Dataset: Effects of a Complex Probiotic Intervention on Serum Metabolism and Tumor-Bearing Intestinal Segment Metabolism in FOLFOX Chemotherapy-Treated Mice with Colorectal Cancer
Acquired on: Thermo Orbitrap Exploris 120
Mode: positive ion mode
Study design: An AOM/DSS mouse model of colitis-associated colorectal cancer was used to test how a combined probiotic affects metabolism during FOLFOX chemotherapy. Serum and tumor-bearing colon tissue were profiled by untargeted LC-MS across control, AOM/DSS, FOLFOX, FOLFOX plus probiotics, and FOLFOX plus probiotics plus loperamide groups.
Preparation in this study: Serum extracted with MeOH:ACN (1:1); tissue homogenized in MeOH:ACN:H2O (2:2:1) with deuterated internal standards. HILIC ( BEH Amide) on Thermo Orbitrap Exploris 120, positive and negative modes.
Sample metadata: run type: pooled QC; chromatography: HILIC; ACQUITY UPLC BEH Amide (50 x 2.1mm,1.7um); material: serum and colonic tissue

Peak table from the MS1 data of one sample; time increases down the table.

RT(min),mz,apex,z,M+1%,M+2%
0.20,668.075,2.2e6,1,46,-
0.20,163.050,1.3e5,-,-,-
0.22,527.258,2.8e5,-,-,-
0.26,684.203,3.4e6,-,-,-
0.26,707.169,3.2e6,-,-,-
0.26,505.086,2.6e6,-,-,-
0.26,879.282,1.9e6,-,-,-
0.27,383.331,3.6e6,-,-,-
0.27,812.655,3.6e6,-,-,-
0.27,992.770,3.6e6,1,61,-
0.27,576.466,3.5e6,-,-,-
0.27,300.061,3.5e6,-,-,-
0.27,322.078,3.4e6,-,-,-
0.27,723.143,3.1e6,-,-,-
0.27,942.755,3.0e6,1,71,-
0.27,966.755,2.5e6,-,-,-
0.27,994.782,2.3e6,1,62,-
0.27,706.540,2.3e6,-,-,-
0.27,797.162,2.3e6,-,-,-
0.27,367.336,2.1e6,-,-,-
0.27,301.058,2.0e6,-,-,-
0.27,672.342,1.9e6,-,-,-
0.27,431.068,1.8e6,-,-,-
0.27,844.739,1.2e6,-,-,-
0.27,383.367,1.1e6,-,-,-
0.31,820.623,3.2e6,1,45,-
0.31,750.540,2.4e6,-,-,-
0.31,770.607,2.0e6,-,-,-
0.31,854.569,1.9e6,-,-,-
0.31,768.552,1.7e6,-,-,-
0.31,848.613,1.6e6,-,-,-
0.31,862.629,1.2e6,-,-,-
0.31,861.619,1.0e6,-,-,-
0.31,774.546,8.0e5,-,-,-
0.32,828.552,3.6e6,-,-,-
0.32,746.568,3.6e6,-,-,-
0.32,770.566,2.7e6,-,-,-
0.32,742.575,2.6e6,-,-,-
0.32,844.526,2.6e6,1,43,-
0.32,724.527,2.5e6,-,-,-
0.32,778.574,2.5e6,1,37,-
0.32,848.657,2.3e6,1,39,-
0.32,824.659,2.0e6,-,-,-
0.32,822.640,1.8e6,-,-,-
0.32,81.619,1.7e6,-,-,-
0.32,846.638,1.3e6,-,-,-
0.32,87.398,1.2e6,-,-,-
0.32,89.617,1.0e6,-,-,-
0.32,86.951,9.8e5,-,-,-
0.32,737.580,7.9e5,-,-,-
0.32,850.567,7.8e5,-,-,-
0.32,88.958,6.6e5,-,-,-
0.32,801.658,4.7e5,-,-,-
0.33,798.538,3.5e6,1,48,-
0.33,752.559,3.4e6,1,35,-
0.33,776.559,2.7e6,1,57,-
0.33,87.624,2.5e6,-,-,-
0.33,848.558,1.9e6,-,-,-
0.33,803.601,1.8e6,1,49,-
0.33,856.582,1.6e6,1,59,-
0.33,754.573,1.6e6,-,-,-
0.33,720.590,1.5e6,-,-,-
0.33,87.736,1.3e6,-,-,-
0.33,822.538,1.2e6,-,-,-
0.33,850.667,1.1e6,-,-,-
0.33,831.635,7.8e5,-,-,-
0.33,84.283,7.3e5,-,-,-
0.33,802.671,6.9e5,-,-,-
0.33,842.662,6.4e5,-,-,-
0.34,757.623,2.6e6,-,-,-
0.34,725.560,1.9e6,1,40,-
0.34,78.287,1.9e6,-,-,-
0.34,799.671,1.8e6,-,-,-
0.34,717.591,1.4e6,-,-,-
0.34,835.661,1.3e6,-,-,-
0.34,833.650,1.2e6,-,-,-
0.34,218.211,8.3e5,-,-,-
0.34,781.628,7.8e5,-,-,-
0.34,652.411,7.5e5,-,-,-
0.34,90.410,7.4e5,-,-,-
0.34,89.738,7.4e5,-,-,-
0.34,829.615,7.3e5,-,-,-
0.34,728.562,6.8e5,-,-,-
0.34,901.805,6.5e5,-,-,-
0.34,784.635,5.8e5,-,-,-
0.34,743.541,4.5e5,-,-,-
0.34,226.159,4.5e5,-,-,-
0.34,609.388,4.4e5,-,-,-
0.34,140.118,4.4e5,-,-,-
0.34,97.076,3.5e5,-,-,-
0.36,288.290,1.4e6,-,-,-
0.36,86.096,1.2e6,-,-,-
0.36,741.531,1.2e6,-,-,-
0.36,259.152,7.0e5,-,-,-
0.36,426.358,6.2e5,-,-,-
0.37,237.170,2.5e6,1,13,-
0.37,295.211,9.8e5,-,-,-
0.37,90.091,5.8e5,-,-,-
0.37,193.143,3.9e5,-,-,-
0.37,181.026,2.7e5,-,-,-
0.38,172.133,1.9e6,-,-,-
0.38,520.509,3.3e5,-,-,-
0.38,648.629,3.1e5,-,-,-
0.38,482.405,2.7e5,-,-,-
0.38,496.421,2.4e5,-,-,-
0.38,199.180,2.4e5,-,-,-
0.39,346.168,3.1e6,-,-,-
0.39,281.196,2.3e6,-,-,-
0.39,137.071,1.7e6,-,-,-
0.39,381.311,1.3e6,-,-,-
0.39,316.145,1.1e6,-,-,-
0.39,99.092,1.0e6,-,-,-
0.39,114.066,9.1e5,-,-,-
0.39,298.222,6.7e5,-,-,-
0.39,314.129,5.2e5,-,-,-
0.39,99.055,5.1e5,-,-,-
0.39,147.055,4.5e5,-,-,-
0.39,684.203,4.4e5,-,-,-
0.39,132.102,4.3e5,-,-,-
0.39,614.483,4.2e5,-,-,-
0.39,369.352,3.5e5,-,-,-
0.39,72.081,3.5e5,-,-,-
0.39,584.473,3.2e5,-,-,-
0.40,255.065,2.8e6,-,-,-
0.40,345.243,2.7e6,-,-,-
0.40,117.102,2.4e6,-,-,-
0.40,321.243,2.1e6,-,-,-
0.40,88.076,2.1e6,-,-,-
0.40,146.060,1.4e6,-,-,-
0.40,157.076,1.4e6,-,-,-
0.40,114.091,1.2e6,-,-,-
0.40,347.258,1.2e6,-,-,-
0.40,466.353,1.1e6,-,-,-
0.40,245.136,1.1e6,-,-,-
0.40,179.128,8.7e5,-,-,-
0.40,159.092,7.8e5,-,-,-
0.40,148.039,6.4e5,-,-,-
0.40,270.191,5.2e5,-,-,-
0.40,570.457,4.8e5,-,-,-
0.40,122.071,4.5e5,-,-,-
0.40,526.431,4.1e5,-,-,-
0.40,103.075,3.8e5,-,-,-
0.40,132.044,3.7e5,-,-,-
0.40,187.087,3.6e5,-,-,-
0.40,658.511,3.5e5,-,-,-
0.40,540.447,2.9e5,-,-,-
0.40,189.066,2.9e5,-,-,-
0.40,104.071,2.8e5,-,-,-
0.41,108.056,3.1e6,-,-,-
0.41,317.211,3.0e6,-,-,-
0.41,267.180,3.0e6,-,-,-
0.41,505.306,2.8e6,-,-,-
0.41,189.148,2.3e6,-,-,-
0.41,740.522,2.1e6,-,-,-
0.41,172.063,1.8e6,-,-,-
0.41,315.161,1.8e6,-,-,-
0.41,768.553,1.5e6,-,-,-
0.41,220.108,1.4e6,-,-,-
0.41,277.216,1.4e6,-,-,-
0.41,219.076,1.3e6,-,-,-
0.41,172.087,1.2e6,-,-,-
0.41,125.071,1.1e6,-,-,-
0.41,299.201,1.0e6,-,-,-
0.41,326.252,1.0e6,-,-,-
0.41,149.071,3.5e5,-,-,-
0.42,221.092,3.0e6,-,-,-
0.42,174.149,2.3e6,-,-,-
0.42,349.237,1.6e6,-,-,-
0.42,295.227,1.2e6,-,-,-
0.42,83.060,1.2e6,-,-,-
0.42,359.150,1.1e6,-,-,-
0.42,627.535,7.5e5,-,-,-
0.42,165.112,7.3e5,-,-,-
0.42,102.091,2.6e5,-,-,-
0.43,902.575,3.5e6,1,50,-
0.43,100.076,3.3e6,-,-,-
0.43,304.284,2.7e6,1,23,-
0.43,359.219,1.9e6,-,-,-
0.43,253.164,8.3e5,-,-,-
0.43,325.145,8.2e5,-,-,-
0.43,329.140,4.3e5,-,-,-
0.44,354.264,2.2e6,-,-,-
0.44,281.175,2.1e6,-,-,-
0.44,792.551,1.4e6,-,-,-
0.44,783.639,1.4e6,-,-,-
0.44,402.248,1.2e6,-,-,-
0.44,382.295,9.3e5,-,-,-
0.44,207.076,5.7e5,-,-,-
0.44,237.148,5.4e5,-,-,-
0.44,144.982,2.7e5,-,-,-
0.45,102.128,3.2e6,-,-,-
0.45,240.180,2.9e6,-,-,-
0.45,990.703,1.7e6,1,59,-
0.45,730.595,1.6e6,-,-,-
0.45,757.623,1.6e6,-,-,-
0.45,89.060,1.5e6,-,-,-
0.45,212.149,1.1e6,-,-,-
0.45,133.086,1.1e6,-,-,-
0.45,233.079,1.0e6,-,-,-
0.45,170.071,8.5e5,-,-,-
0.45,833.653,6.6e5,-,-,-
0.45,538.520,5.9e5,-,-,-
0.45,745.627,5.2e5,-,-,-
0.45,177.112,4.6e5,-,-,-
0.45,831.638,3.5e5,-,-,-
0.45,448.342,2.4e5,-,-,-
0.47,253.143,3.6e6,1,18,-
0.47,78.175,3.1e6,-,-,-
0.47,689.559,2.9e6,-,-,-
0.47,261.131,2.6e6,-,-,-
0.47,284.207,1.8e6,-,-,-
0.47,277.105,1.4e6,-,-,-
0.47,78.287,1.3e6,-,-,-
0.47,168.123,9.8e5,-,-,-
0.47,717.591,8.6e5,1,35,-
0.47,173.078,7.8e5,-,-,-
0.47,581.239,6.7e5,-,-,-
0.47,118.086,6.2e5,-,-,-
0.47,193.122,5.8e5,-,-,-
0.47,126.074,5.0e5,-,-,-
0.47,676.547,3.8e5,-,-,-
0.47,801.684,3.3e5,-,-,-
0.47,77.951,2.5e5,-,-,-
0.48,299.149,3.1e6,-,-,-
0.48,785.653,2.9e6,-,-,-
0.48,321.131,2.9e6,-,-,-
0.48,702.563,2.2e6,-,-,-
0.48,305.157,1.9e6,-,-,-
0.48,90.067,1.9e6,-,-,-
0.48,165.076,1.7e6,-,-,-
0.48,328.233,1.4e6,-,-,-
0.48,306.264,1.3e6,-,-,-
0.48,337.105,1.3e6,-,-,-
0.48,279.232,8.7e5,-,-,-
0.48,135.080,8.1e5,-,-,-
0.48,337.235,7.4e5,-,-,-
0.48,431.314,5.3e5,-,-,-
0.48,331.155,5.2e5,-,-,-
0.48,90.186,3.9e5,-,-,-
0.48,81.290,3.1e5,-,-,-
0.48,836.670,3.1e5,-,-,-
0.48,90.521,2.8e5,-,-,-
0.48,608.465,2.4e5,-,-,-
0.49,298.274,1.3e6,-,-,-
0.49,280.263,1.1e6,-,-,-
0.49,398.290,1.1e6,-,-,-
0.49,122.081,7.0e5,-,-,-
0.49,370.259,6.3e5,-,-,-
0.49,245.059,5.7e5,-,-,-
0.49,728.567,5.2e5,-,-,-
0.49,759.630,4.1e5,-,-,-
0.49,135.044,2.9e5,-,-,-
0.49,756.600,2.8e5,-,-,-
0.49,575.467,2.6e5,-,-,-
0.49,424.342,2.6e5,-,-,-
0.50,494.405,2.2e6,-,-,-
0.50,365.157,1.6e6,-,-,-
0.50,86.953,1.6e6,-,-,-
0.50,799.670,1.6e6,-,-,-
0.50,349.183,1.4e6,-,-,-
0.50,372.259,1.2e6,-,-,-
0.50,758.533,1.2e6,-,-,-
0.50,426.358,1.0e6,-,-,-
0.50,703.542,8.6e5,-,-,-
0.50,787.657,8.4e5,-,-,-
0.50,335.221,7.8e5,-,-,-
0.50,675.543,7.4e5,-,-,-
0.50,703.495,4.8e5,-,-,-
0.50,839.529,3.6e5,-,-,-
0.51,409.183,1.8e6,-,-,-
0.51,690.562,1.3e6,-,-,-
0.51,393.209,1.1e6,-,-,-
0.51,416.285,1.1e6,-,-,-
0.51,130.086,6.7e5,-,-,-
0.51,185.128,6.5e5,-,-,-
0.51,254.248,3.5e5,-,-,-
0.51,577.483,3.3e5,-,-,-
0.51,800.545,2.7e5,-,-,-
0.52,89.619,2.6e6,-,-,-
0.52,792.552,1.4e6,1,45,-
0.52,538.431,9.9e5,-,-,-
0.52,758.480,7.5e5,-,-,-
0.52,251.128,6.4e5,-,-,-
0.52,188.967,6.0e5,-,-,-
0.52,760.493,5.9e5,-,-,-
0.52,140.118,4.0e5,-,-,-
0.52,714.551,4.0e5,-,-,-
0.52,788.518,3.5e5,-,-,-
0.52,81.045,3.3e5,-,-,-
0.53,84.397,3.5e6,-,-,-
0.53,900.683,2.4e6,1,60,-
0.53,716.565,1.5e6,-,-,-
0.53,415.253,1.3e6,-,-,-
0.53,86.060,1.3e6,-,-,-
0.53,437.235,9.9e5,-,-,-
0.53,764.522,7.3e5,-,-,-
0.53,460.311,7.0e5,-,-,-
0.53,140.002,6.5e5,-,-,-
0.53,177.066,5.8e5,-,-,-
0.53,116.070,5.5e5,-,-,-
0.53,720.589,5.0e5,-,-,-
0.54,804.628,3.4e6,-,-,-
0.54,90.178,3.4e6,-,-,-
0.54,878.570,3.0e6,-,-,-
0.54,902.698,2.9e6,1,62,-
0.54,844.621,2.9e6,-,-,-
0.54,153.066,2.5e6,-,-,-
0.54,894.693,1.9e6,1,57,-
0.54,453.209,1.6e6,-,-,-
0.54,481.261,8.0e5,-,-,-
0.55,866.661,3.4e6,1,54,-
0.55,497.236,2.4e6,-,-,-
0.55,90.957,2.0e6,-,-,-
0.55,87.842,1.4e6,-,-,-
0.56,88.290,1.9e6,-,-,-
0.56,541.262,1.8e6,-,-,-
0.56,764.559,1.8e6,-,-,-
0.56,870.539,1.3e6,-,-,-
0.56,93.182,9.3e5,-,-,-
0.56,88.066,8.7e5,-,-,-
0.56,88.514,8.5e5,-,-,-
0.56,86.285,8.1e5,-,-,-
0.58,87.176,1.6e6,-,-,-
0.58,842.662,1.3e6,-,-,-
0.59,90.403,2.5e6,-,-,-
0.59,89.729,2.2e6,-,-,-
0.59,302.305,1.8e6,-,-,-
0.59,88.510,1.8e6,-,-,-
0.59,774.636,1.5e6,1,59,-
0.59,801.655,1.3e6,-,-,-
0.59,85.399,9.9e5,-,-,-
0.60,792.552,3.1e6,-,-,-
0.60,87.736,2.9e6,-,-,-
0.60,794.566,2.5e6,-,-,-
0.60,795.569,2.3e6,-,-,-
0.60,88.958,1.3e6,-,-,-
0.61,609.386,8.3e5,-,-,-
0.61,86.067,7.6e5,-,-,-
0.61,196.903,7.1e5,-,-,-
0.62,85.843,2.9e6,-,-,-
0.62,718.573,2.7e6,-,-,-
0.62,784.078,2.4e6,1,54,-
0.62,828.612,1.8e6,-,-,-
0.62,86.728,1.7e6,-,-,-
0.62,85.955,1.4e6,-,-,-
0.62,84.844,7.1e5,-,-,-
0.63,768.552,3.6e6,-,-,-
0.63,87.398,2.3e6,-,-,-
0.63,189.645,2.2e6,-,-,-
0.63,728.561,2.2e6,-,-,-
0.63,766.534,1.9e6,-,-,-
0.63,771.066,1.7e6,-,-,-
0.63,726.539,1.6e6,-,-,-
0.63,84.062,1.5e6,-,-,-
0.63,754.538,1.4e6,-,-,-
0.63,652.408,1.3e6,-,-,-
0.63,196.652,1.1e6,-,-,-
0.63,755.543,1.1e6,-,-,-
0.63,190.148,1.1e6,-,-,-
0.63,193.098,1.0e6,-,-,-
0.63,189.894,9.3e5,-,-,-
0.63,190.019,9.1e5,-,-,-
0.63,88.503,9.0e5,-,-,-
0.64,81.731,3.4e6,-,-,-
0.64,769.552,3.1e6,2,71,-
0.64,608.386,1.7e6,-,-,-
0.64,189.767,1.3e6,-,-,-
0.64,743.544,1.1e6,-,-,-
0.64,82.729,6.1e5,-,-,-
0.64,736.537,4.4e5,-,-,-
0.65,702.538,1.5e6,-,-,-
0.65,778.047,8.6e5,-,-,-
0.66,720.553,3.5e6,1,43,-
0.66,740.519,1.7e6,-,-,-
0.66,398.761,1.0e6,-,-,-
0.66,740.465,7.7e5,-,-,-
0.66,81.842,6.7e5,-,-,-
0.66,541.260,5.5e5,-,-,-
0.66,497.234,4.0e5,-,-,-
0.67,750.602,3.3e6,1,42,14
0.67,730.575,2.1e6,-,-,-
0.67,700.527,1.8e6,-,-,-
0.67,742.537,1.5e6,-,-,-
0.67,453.210,4.2e5,-,-,-
0.69,86.060,2.6e6,-,-,-
0.69,718.537,1.8e6,1,55,-
0.69,150.058,1.5e6,-,-,-
0.69,266.186,1.1e6,-,-,-
0.69,780.589,9.9e5,1,47,-
0.69,529.528,9.2e5,-,-,-
0.69,701.559,7.9e5,-,-,-
0.69,258.279,7.7e5,-,-,-
0.69,573.554,7.0e5,-,-,-
0.69,821.588,6.3e5,-,-,-
0.69,270.315,6.2e5,-,-,-
0.69,800.655,5.4e5,-,-,-
0.69,729.596,4.9e5,-,-,-
0.69,775.565,4.6e5,-,-,-
0.69,358.228,4.5e5,-,-,-
0.69,748.615,4.2e5,-,-,-
